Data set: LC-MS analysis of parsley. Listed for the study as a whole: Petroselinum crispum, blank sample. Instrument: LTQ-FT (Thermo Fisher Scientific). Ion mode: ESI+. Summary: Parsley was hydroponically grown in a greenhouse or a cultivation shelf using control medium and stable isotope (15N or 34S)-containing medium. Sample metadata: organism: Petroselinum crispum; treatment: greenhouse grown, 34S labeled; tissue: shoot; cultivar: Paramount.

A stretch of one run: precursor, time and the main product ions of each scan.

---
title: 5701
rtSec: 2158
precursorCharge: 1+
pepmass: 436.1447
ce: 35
msms:
  162.8509: 4
  174.9482: 4
  187.9474: 4
  211.2355: 6
  227.1520: 15
  229.0758: 55
  236.0970: 5
  246.2325: 4
  247.1722: 9
  264.8975: 100
  271.0506: 5
  273.0594: 10
  274.0858: 43
  275.2383: 11
  287.0645: 7
  304.0945: 21
  305.3820: 16
  307.1430: 28
  331.3783: 6
  370.2512: 16
  390.0082: 16
  391.8757: 18
  408.3653: 12
  415.3546: 6
  417.1720: 31
  418.2548: 49
  419.1244: 13
  421.7776: 11

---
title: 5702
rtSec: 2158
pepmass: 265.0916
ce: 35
msms:
  91.1148: 5
  97.0065: 17
  114.9526: 10
  117.0037: 4
  118.0795: 5
  119.1000: 8
  125.0558: 4
  133.0426: 11
  146.0686: 10
  156.9776: 7
  161.0447: 16
  176.8915: 4
  186.1196: 6
  192.9701: 5
  200.1961: 4
  205.1487: 10
  209.1074: 4
  211.1475: 24
  217.2430: 10
  219.1513: 22
  221.1982: 10
  222.1516: 6
  228.9064: 54
  235.0015: 7
  237.3003: 17
  247.1554: 100
  248.2555: 8
  250.2226: 7

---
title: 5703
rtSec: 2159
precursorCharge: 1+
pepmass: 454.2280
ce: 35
msms:
  137.0765: 9
  152.9444: 7
  187.8936: 10
  233.2566: 7
  234.8747: 13
  262.2272: 6
  275.1825: 11
  289.2905: 10
  292.2365: 12
  299.1168: 35
  307.0515: 14
  308.3225: 8
  312.6945: 7
  316.9565: 33
  322.1979: 45
  323.2207: 9
  325.0898: 30
  344.3218: 8
  369.3873: 11
  388.4498: 14
  393.9749: 10
  401.2715: 8
  406.0533: 27
  409.3641: 53
  411.3578: 9
  418.3685: 21
  436.1970: 100
  437.2420: 67

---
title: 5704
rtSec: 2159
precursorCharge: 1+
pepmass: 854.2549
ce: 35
msms:
  479.2635: 20
  560.6052: 61
  569.1025: 77
  616.2600: 15
  638.9861: 28
  674.2320: 51
  691.1475: 22
  703.3343: 24
  722.4508: 100
  754.5848: 43
  810.2444: 63
  835.8161: 62

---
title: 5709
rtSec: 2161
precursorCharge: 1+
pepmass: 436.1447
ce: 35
msms:
  136.0105: 6
  155.0980: 10
  175.2013: 6
  210.9944: 13
  212.1514: 4
  212.8593: 3
  228.9028: 45
  246.9551: 8
  265.0054: 100
  273.1522: 15
  274.1462: 20
  275.2670: 6
  282.1804: 4
  284.1998: 4
  286.2296: 9
  287.1133: 5
  307.1159: 20
  313.3138: 6
  334.3406: 9
  362.3100: 4
  373.1980: 5
  389.7269: 5
  392.2881: 6
  399.9551: 6
  406.2977: 3
  417.2938: 8
  418.3458: 35
  419.1527: 6

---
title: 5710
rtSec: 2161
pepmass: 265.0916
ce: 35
msms:
  110.8740: 3
  123.0560: 3
  128.8844: 2
  130.1061: 4
  132.0590: 6
  145.1718: 13
  155.9327: 4
  160.1375: 3
  174.8915: 4
  177.2205: 5
  186.8603: 2
  191.0033: 11
  192.1124: 4
  196.1103: 2
  201.1514: 3
  201.9381: 2
  204.9420: 6
  209.1690: 7
  210.9257: 8
  220.8313: 6
  222.0765: 3
  228.9908: 64
  232.2607: 2
  233.2863: 3
  235.0169: 5
  237.0649: 8
  247.1245: 100
  250.0029: 8

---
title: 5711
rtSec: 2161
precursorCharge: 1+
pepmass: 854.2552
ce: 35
msms:
  344.3609: 46
  526.3981: 72
  635.3788: 19
  650.4153: 40
  678.7447: 48
  699.2372: 26
  704.2043: 26
  722.2151: 34
  725.3351: 13
  739.4833: 17
  810.3475: 53
  826.3503: 36
  836.4291: 100
  842.5333: 46

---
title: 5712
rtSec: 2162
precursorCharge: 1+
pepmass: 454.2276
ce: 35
msms:
  199.1501: 5
  206.0980: 23
  211.1339: 11
  224.1304: 7
  230.1087: 18
  233.2287: 9
  248.8802: 6
  254.9046: 11
  271.0804: 12
  274.0486: 8
  299.8080: 12
  321.1372: 10
  322.0117: 5
  325.3957: 9
  330.9857: 14
  332.9396: 7
  384.1524: 8
  391.1718: 18
  394.1164: 8
  400.3469: 6
  410.3230: 19
  411.2789: 18
  418.1707: 5
  422.2215: 6
  426.3797: 14
  436.3519: 100
  437.0266: 26
  440.4711: 9

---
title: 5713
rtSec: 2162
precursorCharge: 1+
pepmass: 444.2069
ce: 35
msms:
  133.1128: 1
  145.1104: 6
  148.0271: 16
  158.9922: 2
  162.8512: 15
  165.0428: 1
  177.0107: 5
  191.1084: 4
  195.2177: 3
  234.9884: 3
  251.1560: 19
  266.0599: 2
  279.0309: 14
  282.2071: 1
  283.2493: 1
  297.1895: 56
  302.8291: 8
  312.0743: 1
  318.6759: 2
  320.2996: 22
  320.9717: 52
  338.8166: 100
  354.9457: 2
  398.3025: 2
  408.2576: 3
  409.1623: 1
  426.2306: 18
  426.9957: 8

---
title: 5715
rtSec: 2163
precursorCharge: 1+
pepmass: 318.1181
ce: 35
msms:
  123.8774: 2
  137.1017: 6
  138.9287: 100
  154.1881: 3
  154.8901: 3
  155.9554: 20
  173.9685: 2
  180.0557: 5
  183.9132: 3
  187.0068: 4
  197.2490: 3
  198.9413: 2
  226.0704: 4
  239.9423: 2
  255.0402: 5
  258.2450: 10
  260.0233: 6
  261.1727: 9
  272.2133: 20
  273.0920: 8
  283.1848: 9
  284.9276: 9
  289.0891: 7
  290.2706: 8
  300.0220: 49
  300.9009: 43
  303.1593: 6
  308.8606: 10

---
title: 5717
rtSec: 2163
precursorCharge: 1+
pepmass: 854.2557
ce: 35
msms:
  400.9482: 100
  407.0935: 22
  436.3911: 20
  475.1598: 25
  485.3973: 18
  603.7319: 16
  611.6171: 21
  640.3293: 27
  641.8869: 23
  678.5020: 67
  692.0794: 23
  707.2515: 17
  725.1946: 22
  779.4333: 20
  810.4088: 41
  822.2107: 26
  836.1818: 27

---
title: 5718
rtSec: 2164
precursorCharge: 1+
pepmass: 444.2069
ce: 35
msms:
  144.9432: 6
  147.9598: 14
  159.0252: 3
  163.0665: 20
  175.0947: 4
  177.1447: 3
  191.1259: 6
  207.1670: 4
  235.0566: 1
  243.0085: 1
  251.0764: 12
  279.1986: 10
  285.0591: 3
  294.8623: 1
  297.1116: 46
  303.1937: 4
  320.3088: 20
  320.9864: 71
  323.1995: 1
  338.2962: 17
  339.0074: 100
  356.3999: 2
  365.8786: 3
  398.3318: 1
  408.4632: 3
  414.2970: 3
  426.3443: 28
  427.1801: 5

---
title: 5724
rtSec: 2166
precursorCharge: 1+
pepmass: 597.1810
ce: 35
msms:
  339.1662: 2
  417.0211: 1
  423.0772: 1
  429.0911: 1
  435.0010: 2
  441.1631: 6
  447.2188: 3
  459.0922: 93
  465.0671: 3
  477.0497: 19
  483.1964: 7
  495.1913: 1
  507.0867: 3
  513.1810: 8
  525.0492: 52
  543.0800: 25
  561.0206: 100
  578.4765: 11
  579.1671: 27

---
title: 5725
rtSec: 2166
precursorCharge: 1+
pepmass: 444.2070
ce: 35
msms:
  144.8525: 1
  148.0803: 4
  162.8944: 9
  175.0515: 1
  176.9600: 2
  250.9404: 8
  279.1206: 4
  282.2439: 1
  284.7552: 1
  297.1548: 17
  302.9868: 3
  310.1042: 2
  312.0864: 3
  320.1053: 8
  320.8873: 77
  337.0485: 2
  338.9056: 100
  355.9687: 2
  381.3587: 1
  398.4891: 1
  408.0402: 1
  408.8420: 2
  414.2719: 2
  426.0185: 12
  427.3589: 2

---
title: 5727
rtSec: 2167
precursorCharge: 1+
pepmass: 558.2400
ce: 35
msms:
  180.0609: 5
  317.3116: 5
  324.0521: 6
  325.2756: 5
  342.8210: 27
  355.1153: 12
  360.0336: 12
  360.9274: 52
  367.7523: 8
  378.7781: 100
  379.4155: 19
  395.3450: 8
  396.4432: 21
  409.8378: 7
  424.2072: 13
  426.1583: 8
  429.3702: 5
  442.1561: 7
  444.3982: 5
  489.1799: 8
  504.8360: 6
  511.9894: 5
  514.2169: 17
  522.3686: 13
  523.1279: 6
  540.2911: 38
  541.3195: 12
  543.5425: 8

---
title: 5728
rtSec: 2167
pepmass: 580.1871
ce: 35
msms:
  183.1313: 3
  187.0279: 3
  201.0975: 8
  205.0732: 8
  211.1036: 10
  212.9134: 5
  229.0129: 49
  230.9442: 30
  247.0572: 29
  249.0607: 13
  260.9328: 5
  273.0260: 7
  285.0795: 6
  302.9493: 10
  315.0137: 16
  333.1027: 100
  351.1071: 57
  368.2807: 9
  369.1061: 90
  371.1457: 7
  386.9265: 6
  388.9105: 51
  404.1809: 16
  406.3512: 11
  407.0574: 48
  417.1392: 8
  424.8271: 29
  526.4010: 3

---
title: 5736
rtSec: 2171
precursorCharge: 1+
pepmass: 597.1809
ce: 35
msms:
  339.1951: 2
  381.1477: 1
  405.1875: 2
  417.2205: 1
  423.1393: 1
  429.1806: 2
  435.1912: 2
  441.1122: 6
  447.1284: 3
  459.0748: 100
  476.9945: 18
  483.0967: 9
  507.2158: 3
  513.0872: 7
  525.0412: 51
  543.1126: 22
  560.9865: 99
  578.2571: 6
  578.9185: 28

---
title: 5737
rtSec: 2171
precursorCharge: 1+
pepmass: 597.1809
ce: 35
msms:
  181.1255: 18
  224.7516: 5
  242.9070: 52
  340.3533: 5
  375.8466: 6
  383.3358: 5
  412.4927: 9
  418.2643: 9
  430.1882: 5
  436.3944: 13
  444.4666: 9
  448.1338: 5
  459.1835: 37
  460.1483: 100
  462.4002: 4
  467.9971: 9
  477.1994: 5
  478.0587: 8
  484.3318: 14
  508.0835: 6
  513.1539: 5
  514.0402: 7
  526.1312: 47
  544.0646: 15
  554.2436: 14
  562.1268: 81
  575.8290: 7
  580.0170: 68

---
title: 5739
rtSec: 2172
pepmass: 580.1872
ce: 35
msms:
  201.1400: 7
  205.0794: 13
  211.1362: 11
  212.9785: 5
  229.1409: 35
  230.9585: 25
  247.0778: 28
  248.9462: 21
  260.9475: 6
  273.0983: 6
  279.2028: 4
  302.8528: 11
  315.0748: 14
  320.7891: 5
  333.0963: 100
  351.0281: 48
  368.4210: 13
  369.1296: 81
  370.9282: 7
  386.8820: 5
  389.0310: 43
  404.1306: 16
  406.4144: 14
  407.1285: 44
  417.2749: 4
  424.7922: 26
  526.7819: 5
  562.3238: 5

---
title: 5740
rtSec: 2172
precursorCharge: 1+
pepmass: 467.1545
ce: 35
msms:
  137.1156: 49
  179.0784: 15
  185.0656: 12
  247.0264: 13
  289.0807: 19
  291.2032: 11
  297.2894: 25
  300.9137: 11
  305.0426: 41
  317.1605: 13
  318.2266: 19
  321.3992: 44
  329.2679: 18
  341.7101: 15
  351.1642: 17
  360.2940: 13
  368.3102: 19
  377.0184: 37
  379.1437: 28
  380.6968: 36
  386.1328: 13
  403.1043: 43
  407.3665: 28
  423.2102: 12
  448.4557: 13
  449.1233: 71
  450.3337: 100
  458.4930: 14

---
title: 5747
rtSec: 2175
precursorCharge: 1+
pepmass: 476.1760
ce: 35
msms:
  146.9631: 7
  164.9577: 7
  176.9887: 1
  189.1157: 4
  207.0539: 3
  209.1217: 1
  260.9565: 3
  267.2526: 1
  268.1654: 2
  279.0639: 17
  295.0916: 1
  297.1711: 100
  308.9070: 6
  326.8378: 14
  347.2925: 1
  440.5122: 2
  441.1544: 1
  458.3017: 2
  459.0518: 2

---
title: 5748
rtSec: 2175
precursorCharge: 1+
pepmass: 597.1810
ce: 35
msms:
  180.9934: 11
  243.0558: 37
  304.3480: 5
  346.0241: 6
  379.3275: 4
  388.8858: 11
  408.3257: 10
  418.0806: 15
  420.2160: 10
  436.4830: 8
  448.2761: 4
  459.1499: 31
  460.0641: 60
  467.5146: 5
  469.3138: 4
  476.7214: 5
  478.0706: 11
  484.4906: 4
  508.0801: 7
  510.7816: 4
  525.8524: 21
  539.3599: 4
  544.2917: 19
  553.2917: 5
  562.0845: 100
  569.7060: 5
  580.1221: 67
  589.1404: 4

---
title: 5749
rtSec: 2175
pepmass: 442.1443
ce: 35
msms:
  424.1747: 100
  425.2296: 10

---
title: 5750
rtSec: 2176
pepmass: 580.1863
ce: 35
msms:
  187.1948: 5
  189.0844: 5
  205.0242: 10
  210.9988: 6
  212.9727: 5
  229.1389: 38
  231.0312: 30
  247.1431: 23
  248.9104: 18
  261.0200: 7
  279.1324: 5
  302.9454: 10
  315.0702: 13
  333.0198: 100
  351.1215: 44
  368.3391: 17
  369.0952: 76
  371.0397: 8
  387.0030: 5
  388.4583: 6
  389.1226: 32
  404.2156: 18
  406.3087: 10
  407.1003: 45
  424.1152: 4
  424.9067: 23
  508.9164: 4
  526.9411: 4

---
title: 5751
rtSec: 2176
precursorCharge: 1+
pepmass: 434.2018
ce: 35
msms:
  204.9422: 3
  216.1664: 6
  236.2812: 2
  241.1201: 4
  247.0779: 5
  269.9642: 4
  271.0944: 42
  272.0933: 100
  289.8625: 2
  306.0267: 3
  307.0678: 2
  313.1127: 4
  318.2952: 4
  352.2354: 5
  359.0629: 3
  360.7390: 3
  370.2319: 4
  373.3098: 3
  381.1636: 4
  387.8355: 4
  388.4424: 5
  390.3973: 7
  398.4702: 15
  406.4972: 6
  412.2361: 3
  415.4823: 5
  416.3829: 37
  417.6530: 6

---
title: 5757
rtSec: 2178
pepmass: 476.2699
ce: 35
msms:
  146.9975: 5
  165.0157: 6
  177.1378: 1
  188.9535: 1
  207.0070: 2
  261.0831: 1
  279.0883: 10
  297.1742: 100
  309.0882: 4
  326.7263: 8
  458.2733: 1

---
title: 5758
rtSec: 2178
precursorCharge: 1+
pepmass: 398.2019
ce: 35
msms:
  136.1652: 13
  228.1615: 13
  231.9097: 15
  236.2221: 13
  259.3020: 24
  277.0825: 16
  286.1393: 32
  294.8892: 15
  311.3802: 20
  315.0584: 12
  329.2755: 33
  335.3095: 14
  336.1982: 16
  337.3443: 11
  351.3406: 18
  352.2867: 36
  353.2467: 36
  354.3878: 8
  355.1649: 11
  362.3672: 24
  371.1212: 11
  380.2535: 100
  381.4001: 19
  384.2255: 8

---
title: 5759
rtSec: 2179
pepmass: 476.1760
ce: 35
msms:
  147.0325: 4
  165.1252: 3
  177.0846: 2
  188.9871: 1
  207.1049: 1
  279.1016: 6
  297.1083: 100
  308.9468: 2
  326.1085: 1
  326.8694: 3

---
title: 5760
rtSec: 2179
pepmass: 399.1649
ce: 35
msms:
  130.1008: 4
  130.9948: 21
  148.0101: 2
  160.0573: 2
  161.1035: 5
  162.9660: 66
  183.0532: 2
  189.2036: 1
  201.1597: 11
  205.0014: 2
  219.0701: 9
  229.2455: 2
  237.1331: 100
  258.2755: 1
  259.2537: 2
  299.9206: 1
  310.0562: 2
  317.2369: 2
  324.3020: 2
  337.3664: 2
  339.1818: 2
  341.2273: 3
  353.3376: 3
  357.2129: 2
  371.1426: 2
  381.1882: 9
  389.3908: 2

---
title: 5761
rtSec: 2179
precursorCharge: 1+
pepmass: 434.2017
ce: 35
msms:
  180.9640: 14
  201.1797: 4
  215.9431: 7
  229.9843: 6
  253.9822: 6
  260.0613: 4
  269.0684: 5
  271.1344: 42
  272.1533: 98
  275.0427: 6
  290.9204: 6
  293.1457: 7
  319.2663: 5
  326.2986: 4
  344.2939: 11
  357.0930: 5
  361.2289: 5
  362.4071: 7
  374.9411: 18
  384.8506: 5
  388.3532: 6
  390.4520: 4
  398.8514: 7
  406.2108: 8
  411.4025: 11
  416.2072: 100
  416.8445: 6
  424.6987: 7

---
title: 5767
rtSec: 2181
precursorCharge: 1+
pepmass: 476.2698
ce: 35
msms:
  147.0215: 2
  165.0486: 2
  176.9376: 1
  279.1364: 3
  297.1211: 100
  308.9832: 1
  326.6900: 2

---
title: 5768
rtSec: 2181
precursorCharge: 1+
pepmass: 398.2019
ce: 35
msms:
  197.1029: 14
  200.8074: 8
  231.1167: 6
  247.0842: 6
  253.8557: 7
  258.9024: 23
  264.0688: 11
  267.0502: 7
  267.8852: 10
  271.1454: 14
  278.0004: 5
  293.1642: 11
  294.8443: 62
  310.1393: 36
  323.9096: 4
  334.1603: 5
  335.9299: 6
  350.1427: 17
  351.8694: 21
  353.2635: 5
  355.2928: 6
  362.9427: 8
  380.2710: 100

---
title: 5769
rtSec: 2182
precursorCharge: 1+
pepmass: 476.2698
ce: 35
msms:
  147.0113: 1
  147.9338: 1
  297.1490: 66
  298.1792: 100

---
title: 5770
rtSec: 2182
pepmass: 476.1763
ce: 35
msms:
  147.0052: 3
  165.0495: 1
  177.0199: 1
  279.0941: 3
  297.0988: 100
  326.8571: 1

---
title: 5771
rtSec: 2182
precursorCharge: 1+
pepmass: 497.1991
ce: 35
msms:
  217.1394: 5
  276.0962: 2
  311.2985: 2
  333.2015: 5
  335.2376: 97
  347.2610: 6
  358.2357: 1
  365.1667: 14
  376.1483: 7
  378.9882: 2
  406.1325: 3
  419.2576: 11
  424.2050: 3
  425.2823: 4
  437.2402: 42
  443.3571: 2
  451.2219: 2
  452.2953: 3
  453.3402: 5
  455.1951: 100
  460.7021: 4
  461.5254: 6
  462.5555: 3
  463.4232: 3
  467.0692: 2
  476.8728: 2
  479.2018: 92
  480.4791: 6

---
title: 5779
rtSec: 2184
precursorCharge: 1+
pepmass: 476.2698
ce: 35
msms:
  147.0520: 2
  177.0273: 1
  278.9434: 1
  297.0857: 100
  326.7858: 1

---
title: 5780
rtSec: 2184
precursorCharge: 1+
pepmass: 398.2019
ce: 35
msms:
  114.9103: 4
  132.8408: 1
  134.9009: 1
  149.8392: 7
  167.9545: 2
  174.8042: 3
  180.0656: 4
  189.0574: 5
  218.9976: 12
  223.1538: 3
  231.0186: 3
  257.0444: 4
  259.1406: 4
  277.2242: 2
  294.7023: 100
  304.0299: 2
  313.0413: 17
  339.1945: 2
  350.2607: 1
  350.9709: 1
  362.2659: 6
  362.9332: 7
  364.3026: 2
  368.2455: 1
  379.4654: 4
  380.2919: 16
  381.0392: 13

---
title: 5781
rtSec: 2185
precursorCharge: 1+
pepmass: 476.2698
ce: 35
msms:
  146.9853: 2
  177.0861: 1
  297.1182: 55
  298.0933: 100

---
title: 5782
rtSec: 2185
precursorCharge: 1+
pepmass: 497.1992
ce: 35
msms:
  153.9324: 2
  184.9853: 4
  197.8607: 2
  219.2283: 2
  276.2190: 1
  293.3404: 4
  297.0750: 2
  298.2261: 3
  333.2100: 5
  334.0981: 2
  335.2395: 100
  393.3453: 3
  400.8724: 3
  403.3136: 3
  406.9573: 3
  417.8757: 8
  419.1697: 11
  422.7276: 2
  425.0467: 2
  437.2071: 28
  439.4940: 2
  442.2747: 1
  443.2924: 2
  455.1420: 48
  461.1741: 11
  478.0963: 4
  479.2775: 29
  480.1122: 9

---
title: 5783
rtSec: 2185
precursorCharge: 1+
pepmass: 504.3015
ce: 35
msms:
  147.1124: 1
  177.0925: 2
  209.0862: 1
  297.1463: 100

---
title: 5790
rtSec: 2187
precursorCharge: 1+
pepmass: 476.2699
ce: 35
msms:
  147.0906: 2
  176.9757: 1
  297.1789: 56
  298.0796: 100

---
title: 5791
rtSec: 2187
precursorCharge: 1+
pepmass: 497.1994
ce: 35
msms:
  148.8755: 1
  232.2274: 1
  282.7537: 4
  290.1594: 2
  293.0923: 3
  296.1895: 1
  321.3611: 2
  335.2390: 100
  349.4055: 2
  379.3316: 4
  400.3247: 3
  419.3127: 1
  429.1177: 1
  430.1449: 1
  433.3395: 2
  437.2107: 10
  442.2808: 1
  453.4374: 6
  455.3126: 18
  461.3179: 2
  463.0539: 2
  470.2674: 2
  478.1357: 5
  479.1813: 15

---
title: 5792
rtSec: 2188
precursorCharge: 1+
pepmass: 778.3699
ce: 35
msms:
  287.2463: 32
  290.3609: 18
  319.1684: 29
  342.8906: 26
  395.2433: 17
  416.1762: 17
  425.3754: 25
  430.1426: 38
  465.8036: 37
  473.2144: 25
  481.3062: 20
  507.2375: 19
  514.2432: 50
  579.7261: 32
  587.8616: 78
  593.3955: 39
  599.2205: 20
  601.1447: 65
  602.5538: 36
  615.9682: 31
  616.6509: 25
  646.2490: 16
  656.0383: 20
  696.4370: 20
  703.7734: 26
  713.4526: 20
  759.1181: 100
  760.4779: 100

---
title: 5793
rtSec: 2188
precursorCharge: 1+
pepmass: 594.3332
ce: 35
msms:
  177.0734: 1
  220.9864: 1
  327.2810: 2
  371.2560: 1
  415.2140: 100
  576.7260: 1

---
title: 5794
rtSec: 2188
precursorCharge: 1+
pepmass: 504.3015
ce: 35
msms:
  147.0767: 2
  176.9160: 2
  190.8692: 1
  253.1465: 1
  297.0820: 100

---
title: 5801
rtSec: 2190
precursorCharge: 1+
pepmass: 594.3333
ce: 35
msms:
  177.1161: 1
  221.0642: 2
  265.1319: 1
  309.1199: 1
  327.2904: 2
  371.3243: 2
  415.2243: 100

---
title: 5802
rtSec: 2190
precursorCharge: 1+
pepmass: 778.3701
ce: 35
msms:
  312.9717: 32
  359.2368: 12
  375.8004: 11
  377.9575: 13
  383.2143: 12
  389.2882: 16
  481.6503: 14
  483.3386: 31
  506.8318: 27
  530.4222: 14
  535.9734: 15
  549.9510: 12
  591.1506: 12
  601.4149: 29
  602.3159: 100
  616.2111: 31
  624.5606: 21
  630.3306: 12
  632.5490: 29
  655.5249: 14
  669.2964: 24
  696.3526: 22
  712.3083: 37
  743.1142: 19
  745.5319: 17
  747.6559: 19
  759.1816: 42
  760.5611: 18

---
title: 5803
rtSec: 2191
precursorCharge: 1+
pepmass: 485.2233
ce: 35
msms:
  219.1022: 12
  274.1317: 18
  305.2011: 37
  309.0611: 57
  317.0593: 24
  320.3824: 79
  321.1971: 27
  322.0420: 19
  323.3461: 15
  332.7809: 14
  333.4141: 12
  338.6627: 50
  350.7560: 16
  375.2665: 42
  379.3830: 23
  397.2802: 16
  405.4395: 27
  423.3393: 44
  441.2178: 43
  449.2188: 19
  467.4600: 100
  468.4138: 18
  475.1062: 15

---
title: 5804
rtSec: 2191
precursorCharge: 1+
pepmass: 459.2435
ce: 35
msms:
  211.0392: 6
  231.1284: 8
  242.2970: 5
  279.1986: 20
  311.0135: 7
  321.2584: 7
  327.0562: 19
  333.2346: 19
  335.2893: 22
  353.3345: 8
  355.9364: 14
  367.2286: 9
  371.4088: 10
  389.2580: 5
  392.9178: 5
  396.4075: 11
  399.1930: 7
  403.4099: 5
  411.1789: 7
  415.2624: 22
  416.2733: 21
  423.4850: 6
  432.0410: 3
  439.0642: 14
  441.2207: 100

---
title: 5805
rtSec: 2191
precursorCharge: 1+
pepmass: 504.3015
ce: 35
msms:
  147.0441: 2
  177.0247: 2
  190.8740: 1
  209.2061: 1
  253.2013: 1
  297.1230: 100

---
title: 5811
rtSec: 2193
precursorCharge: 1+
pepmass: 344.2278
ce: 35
msms:
  327.2118: 100
